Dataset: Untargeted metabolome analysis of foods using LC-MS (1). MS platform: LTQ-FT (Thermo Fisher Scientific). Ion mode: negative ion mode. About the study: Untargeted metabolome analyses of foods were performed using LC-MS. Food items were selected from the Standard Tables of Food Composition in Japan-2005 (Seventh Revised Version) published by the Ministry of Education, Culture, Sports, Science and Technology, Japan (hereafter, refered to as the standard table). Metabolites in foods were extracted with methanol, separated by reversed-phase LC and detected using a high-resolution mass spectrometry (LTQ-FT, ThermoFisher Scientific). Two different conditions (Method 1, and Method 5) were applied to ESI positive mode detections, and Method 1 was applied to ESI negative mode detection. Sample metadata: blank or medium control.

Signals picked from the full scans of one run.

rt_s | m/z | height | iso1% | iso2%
1846 | 613.803 | 1.4e3 | - | -
1846 | 789.173 | 1.1e3 | - | -
1846 | 552.428 | 9.5e2 | - | -
1846 | 920.702 | 6.7e2 | - | -
1846 | 460.360 | 6.3e2 | - | -
1848 | 690.527 | 1.4e3 | - | -
1848 | 502.208 | 5.3e2 | - | -
1851 | 1381.026 | 7.7e2 | - | -
1857 | 394.594 | 7.4e2 | - | -
1860 | 613.770 | 9.7e2 | - | -
1860 | 552.394 | 5.6e2 | - | -
1866 | 552.403 | 8.4e2 | - | -
1866 | 690.483 | 5.3e2 | - | -
1869 | 613.789 | 1.5e3 | - | -
1869 | 690.504 | 1.4e3 | - | -
1869 | 1380.963 | 8.0e2 | - | -
1869 | 394.580 | 7.0e2 | - | -
1873 | 789.135 | 1.0e3 | - | -
1873 | 424.925 | 6.6e2 | - | -
1873 | 394.574 | 6.5e2 | - | -
1873 | 502.188 | 5.4e2 | - | -
1875 | 920.669 | 5.8e2 | - | -
1875 | 1104.795 | 5.8e2 | - | -
1885 | 502.198 | 5.6e2 | - | -
1890 | 424.929 | 5.8e2 | - | -
1893 | 552.437 | 9.2e2 | - | -
1896 | 552.410 | 8.4e2 | - | -
1907 | 690.525 | 1.6e3 | - | -
1907 | 789.170 | 1.1e3 | - | -
1907 | 552.423 | 9.0e2 | - | -
1911 | 789.158 | 1.2e3 | - | -
1911 | 552.416 | 1.1e3 | - | -
1911 | 394.590 | 8.7e2 | - | -
1911 | 1381.008 | 7.9e2 | - | -
1911 | 920.691 | 6.4e2 | - | -
1915 | 424.948 | 8.1e2 | - | -
1919 | 613.806 | 1.4e3 | - | -
1921 | 613.796 | 1.6e3 | - | -
1921 | 424.938 | 8.3e2 | - | -
1921 | 460.350 | 6.1e2 | - | -
